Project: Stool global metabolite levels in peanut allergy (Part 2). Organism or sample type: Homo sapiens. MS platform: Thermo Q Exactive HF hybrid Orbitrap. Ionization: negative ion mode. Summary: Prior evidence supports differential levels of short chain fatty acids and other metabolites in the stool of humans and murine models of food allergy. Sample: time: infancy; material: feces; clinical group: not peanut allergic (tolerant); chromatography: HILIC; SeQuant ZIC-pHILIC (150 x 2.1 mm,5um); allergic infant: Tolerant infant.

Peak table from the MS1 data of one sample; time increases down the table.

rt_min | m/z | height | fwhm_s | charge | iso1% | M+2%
18.42 | 93.018 | 3.8e4 | 9 | - | - | -
18.44 | 122.967 | 1.6e5 | 35 | - | - | -
18.44 | 91.039 | 5.6e4 | 31 | - | - | -
18.49 | 89.038 | 5.4e4 | 18 | - | - | -
18.53 | 194.905 | 6.0e4 | 98 | - | - | -
18.55 | 105.935 | 4.6e4 | 17 | - | - | -
18.55 | 129.091 | 3.7e4 | 16 | - | - | -
18.55 | 111.019 | 3.6e4 | 16 | - | - | -
18.58 | 93.018 | 3.8e4 | 13 | - | - | -
18.62 | 89.008 | 5.5e4 | 8 | - | - | -
18.62 | 94.963 | 3.4e4 | 9 | - | - | -
18.64 | 222.915 | 2.5e5 | 85 | - | - | -
18.64 | 96.959 | 4.7e4 | 99 | - | - | -
18.64 | 285.878 | 3.7e4 | 51 | - | - | -
18.64 | 305.874 | 3.4e4 | 52 | - | - | -
18.66 | 235.904 | 8.4e4 | 62 | - | - | -
18.66 | 131.082 | 4.1e4 | 18 | - | - | -
18.68 | 252.892 | 3.5e4 | 58 | - | - | -
18.70 | 101.023 | 5.4e4 | 61 | - | - | -
18.70 | 256.890 | 4.6e4 | 76 | - | - | -
18.73 | 129.055 | 4.3e4 | 31 | - | - | -
18.79 | 262.907 | 7.4e4 | 82 | - | - | -
18.79 | 308.883 | 4.6e4 | 57 | - | - | -
18.81 | 328.879 | 8.5e4 | 77 | - | - | -
18.81 | 334.896 | 3.4e4 | 77 | - | - | -
18.84 | 288.886 | 1.2e5 | 62 | 1 | 6 | -
18.84 | 394.851 | 6.1e4 | 69 | - | - | -
18.84 | 341.868 | 4.7e4 | 33 | - | - | -
18.84 | 388.834 | 3.6e4 | 47 | - | - | -
18.86 | 111.019 | 3.8e4 | 16 | - | - | -
18.88 | 89.008 | 4.6e4 | 16 | - | - | -
18.90 | 255.901 | 8.3e4 | 65 | - | - | -
18.92 | 294.903 | 6.1e4 | 85 | - | - | -
18.92 | 117.018 | 5.4e4 | 8 | - | - | -
18.97 | 90.027 | 9.5e4 | 188 | 1 | 9 | -
18.99 | 94.963 | 4.0e4 | 11 | - | - | -
19.03 | 116.928 | 5.3e4 | 11 | - | - | -
19.03 | 105.935 | 4.3e4 | 67 | - | - | -
19.05 | 96.976 | 3.8e4 | 8 | - | - | -
19.10 | 130.087 | 1.2e5 | 21 | - | - | -
19.12 | 111.019 | 3.5e4 | 12 | - | - | -
19.17 | 128.035 | 3.5e4 | 23 | - | - | -
19.19 | 172.957 | 1.7e5 | 324 | - | - | -
19.21 | 89.008 | 6.1e4 | 8 | - | - | -
19.21 | 391.002 | 3.8e4 | 31 | - | - | -
19.24 | 117.018 | 6.1e4 | 23 | - | - | -
19.24 | 174.985 | 3.7e4 | 55 | - | - | -
19.28 | 229.080 | 9.8e4 | 23 | 1 | 7 | -
19.28 | 219.066 | 7.4e4 | 22 | - | - | -
19.28 | 91.039 | 6.6e4 | 49 | - | - | -
19.28 | 89.039 | 6.0e4 | 22 | - | - | -
19.28 | 285.038 | 5.7e4 | 26 | 1 | 5 | -
19.28 | 161.045 | 3.8e4 | 56 | - | - | -
19.28 | 111.019 | 3.6e4 | 18 | - | - | -
19.28 | 94.996 | 3.5e4 | 35 | - | - | -
19.30 | 251.062 | 3.8e4 | 23 | - | - | -
19.32 | 230.075 | 5.3e4 | 25 | - | - | -
19.32 | 136.076 | 4.1e4 | 28 | - | - | -
19.34 | 153.112 | 5.9e4 | 19 | - | - | -
19.34 | 291.055 | 3.5e4 | 23 | - | - | -
19.36 | 121.029 | 1.5e5 | 272 | - | - | -
19.36 | 129.055 | 4.4e4 | 69 | - | - | -
19.38 | 185.090 | 6.6e4 | 25 | - | - | -
19.38 | 254.981 | 6.4e4 | 16 | - | - | -
19.38 | 87.008 | 5.4e4 | 51 | - | - | -
19.38 | 351.010 | 4.7e4 | 29 | - | - | -
19.40 | 117.018 | 5.8e4 | 111 | - | - | -
19.40 | 80.011 | 4.8e4 | 56 | - | - | -
19.40 | 93.018 | 4.4e4 | 11 | - | - | -
19.42 | 91.039 | 6.6e4 | 46 | - | - | -
19.42 | 96.976 | 4.5e4 | 16 | - | - | -
19.45 | 94.963 | 4.2e4 | 16 | - | - | -
19.51 | 89.038 | 4.9e4 | 9 | - | - | -
19.53 | 94.963 | 4.0e4 | 9 | - | - | -
19.55 | 96.976 | 3.7e4 | 8 | - | - | -
19.59 | 80.011 | 4.2e4 | 5 | - | - | -
19.62 | 111.019 | 3.5e4 | 39 | - | - | -
19.64 | 94.963 | 3.9e4 | 18 | - | - | -
19.64 | 101.023 | 3.5e4 | 6 | - | - | -
19.68 | 96.976 | 4.1e4 | 5 | - | - | -
19.70 | 80.011 | 5.0e4 | 9 | - | - | -
19.72 | 90.027 | 9.1e4 | 20 | - | - | -
19.72 | 89.039 | 5.7e4 | 12 | - | - | -
19.72 | 101.023 | 4.3e4 | 15 | - | - | -
19.72 | 93.018 | 3.9e4 | 15 | - | - | -
19.72 | 128.035 | 3.7e4 | 13 | - | - | -
19.74 | 130.087 | 1.2e5 | 246 | - | - | -
19.79 | 116.928 | 5.5e4 | 30 | - | - | -
19.83 | 89.008 | 5.8e4 | 13 | - | - | -
19.83 | 161.045 | 3.5e4 | 100 | - | - | -
19.87 | 93.018 | 3.5e4 | 14 | - | - | -
19.89 | 122.967 | 1.5e5 | 84 | - | - | -
19.89 | 105.935 | 3.9e4 | 53 | - | - | -
19.92 | 89.008 | 5.7e4 | 9 | - | - | -
19.94 | 96.976 | 3.8e4 | 17 | - | - | -
19.96 | 89.038 | 5.4e4 | 14 | - | - | -
20.00 | 80.011 | 4.5e4 | 16 | - | - | -
20.00 | 94.963 | 3.7e4 | 12 | - | - | -
20.02 | 116.928 | 4.9e4 | 13 | - | - | -
20.07 | 88.039 | 6.1e4 | 152 | - | - | -
20.07 | 89.039 | 5.5e4 | 6 | - | - | -
20.09 | 93.018 | 3.9e4 | 13 | - | - | -
20.13 | 89.008 | 5.6e4 | 8 | - | - | -
20.17 | 96.976 | 4.2e4 | 26 | - | - | -
20.20 | 101.023 | 4.2e4 | 35 | - | - | -
20.22 | 94.963 | 4.3e4 | 21 | - | - | -
20.26 | 96.959 | 3.8e4 | 15 | - | - | -
20.28 | 89.008 | 5.8e4 | 13 | - | - | -
20.30 | 89.038 | 4.3e4 | 9 | - | - | -
20.37 | 96.959 | 4.6e4 | 43 | - | - | -
20.37 | 195.086 | 4.3e4 | 26 | - | - | -
20.41 | 129.055 | 4.4e4 | 37 | - | - | -
20.43 | 105.935 | 4.1e4 | 30 | - | - | -
20.50 | 116.928 | 4.0e4 | 21 | - | - | -
20.52 | 80.011 | 4.8e4 | 36 | - | - | -
20.52 | 89.008 | 4.3e4 | 8 | - | - | -
20.56 | 115.076 | 1.8e5 | 198 | - | - | -
20.56 | 101.023 | 4.6e4 | 17 | - | - | -
20.56 | 165.040 | 4.2e4 | 100 | - | - | -
20.58 | 143.107 | 2.1e5 | 178 | - | - | -
20.58 | 89.039 | 6.1e4 | 27 | - | - | -
20.58 | 94.963 | 4.6e4 | 29 | - | - | -
20.60 | 116.928 | 4.5e4 | 13 | - | - | -
20.60 | 96.976 | 3.8e4 | 14 | - | - | -
20.60 | 105.935 | 3.6e4 | 12 | - | - | -
20.67 | 91.039 | 5.2e4 | 5 | - | - | -
20.74 | 89.008 | 5.7e4 | 14 | - | - | -
20.76 | 101.023 | 4.2e4 | 25 | - | - | -
20.82 | 89.038 | 4.9e4 | 12 | - | - | -
20.82 | 105.935 | 4.0e4 | 18 | - | - | -
20.82 | 96.976 | 3.8e4 | 13 | - | - | -
20.85 | 93.018 | 4.9e4 | 23 | - | - | -
20.85 | 128.035 | 3.6e4 | 29 | - | - | -
20.89 | 94.992 | 1.1e5 | 87 | - | - | -
20.89 | 94.963 | 4.1e4 | 6 | - | - | -
20.93 | 89.008 | 6.0e4 | 12 | - | - | -
20.93 | 80.011 | 4.7e4 | 70 | - | - | -
21.00 | 122.967 | 1.5e5 | 44 | - | - | -
21.04 | 105.935 | 3.8e4 | 23 | - | - | -
21.06 | 93.018 | 3.9e4 | 15 | - | - | -
21.08 | 91.039 | 7.5e4 | 29 | - | - | -
21.08 | 89.008 | 6.2e4 | 30 | - | - | -
21.08 | 101.023 | 4.7e4 | 19 | - | - | -
21.15 | 89.039 | 5.9e4 | 8 | - | - | -
21.23 | 111.019 | 3.6e4 | 18 | - | - | -
21.25 | 94.963 | 4.3e4 | 6 | - | - | -
21.28 | 129.055 | 4.2e4 | 57 | - | - | -
21.30 | 101.023 | 4.5e4 | 26 | - | - | -
21.32 | 122.967 | 1.5e5 | 29 | - | - | -
21.32 | 89.008 | 5.3e4 | 9 | - | - | -
21.34 | 288.887 | 1.7e5 | 312 | - | - | -
21.38 | 101.023 | 5.1e4 | 21 | - | - | -
21.43 | 91.039 | 7.2e4 | 45 | - | - | -
21.43 | 96.976 | 3.5e4 | 15 | - | - | -
21.45 | 105.935 | 4.3e4 | 18 | - | - | -
21.45 | 115.039 | 3.4e4 | 32 | - | - | -
21.47 | 94.992 | 1.3e5 | 36 | - | - | -
21.47 | 256.890 | 6.7e4 | 316 | - | - | -
21.47 | 93.018 | 4.9e4 | 23 | - | - | -
21.51 | 94.963 | 4.2e4 | 22 | - | - | -
21.58 | 96.976 | 4.0e4 | 17 | - | - | -
21.58 | 165.040 | 3.4e4 | 26 | - | - | -
21.60 | 105.935 | 4.3e4 | 34 | - | - | -
21.64 | 89.008 | 5.2e4 | 24 | - | - | -
21.69 | 143.107 | 2.0e5 | 5 | - | - | -
21.75 | 101.023 | 4.7e4 | 22 | - | - | -
21.86 | 117.018 | 4.9e4 | 31 | - | - | -
21.90 | 89.038 | 6.4e4 | 26 | - | - | -
21.90 | 76.969 | 3.9e4 | 21 | - | - | -
21.90 | 96.976 | 3.9e4 | 10 | - | - | -
21.99 | 94.996 | 3.4e4 | 48 | - | - | -
22.01 | 116.928 | 3.7e4 | 5 | - | - | -
22.06 | 89.008 | 6.0e4 | 8 | - | - | -
22.06 | 80.011 | 4.4e4 | 16 | - | - | -
22.08 | 96.976 | 3.6e4 | 25 | - | - | -
22.10 | 89.038 | 6.1e4 | 8 | - | - | -
22.10 | 117.018 | 5.0e4 | 27 | - | - | -
22.10 | 111.019 | 3.4e4 | 18 | - | - | -
22.12 | 89.008 | 5.6e4 | 7 | - | - | -
22.14 | 128.035 | 3.5e4 | 36 | - | - | -
22.19 | 116.928 | 3.7e4 | 12 | - | - | -
22.21 | 129.091 | 3.8e4 | 32 | - | - | -
22.23 | 93.018 | 4.7e4 | 18 | - | - | -
22.25 | 92.021 | 7.3e4 | 335 | - | - | -
22.25 | 76.969 | 4.3e4 | 386 | - | - | -
22.27 | 262.907 | 9.4e4 | 383 | - | - | -
22.27 | 171.138 | 7.1e4 | 32 | - | - | -
22.27 | 322.862 | 4.3e4 | 273 | - | - | -
22.27 | 80.011 | 4.3e4 | 32 | - | - | -
22.29 | 96.959 | 4.2e4 | 107 | - | - | -
22.29 | 105.935 | 4.2e4 | 36 | - | - | -
22.31 | 129.055 | 4.8e4 | 61 | - | - | -
22.38 | 89.008 | 6.4e4 | 20 | - | - | -
22.38 | 94.963 | 4.4e4 | 17 | - | - | -
22.38 | 101.023 | 3.9e4 | 31 | - | - | -
22.40 | 116.928 | 3.7e4 | 19 | - | - | -
22.40 | 115.039 | 3.4e4 | 8 | - | - | -
22.42 | 88.039 | 5.4e4 | 56 | - | - | -
22.42 | 358.856 | 5.0e4 | 189 | - | - | -
22.42 | 171.139 | 4.8e4 | 8 | - | - | -
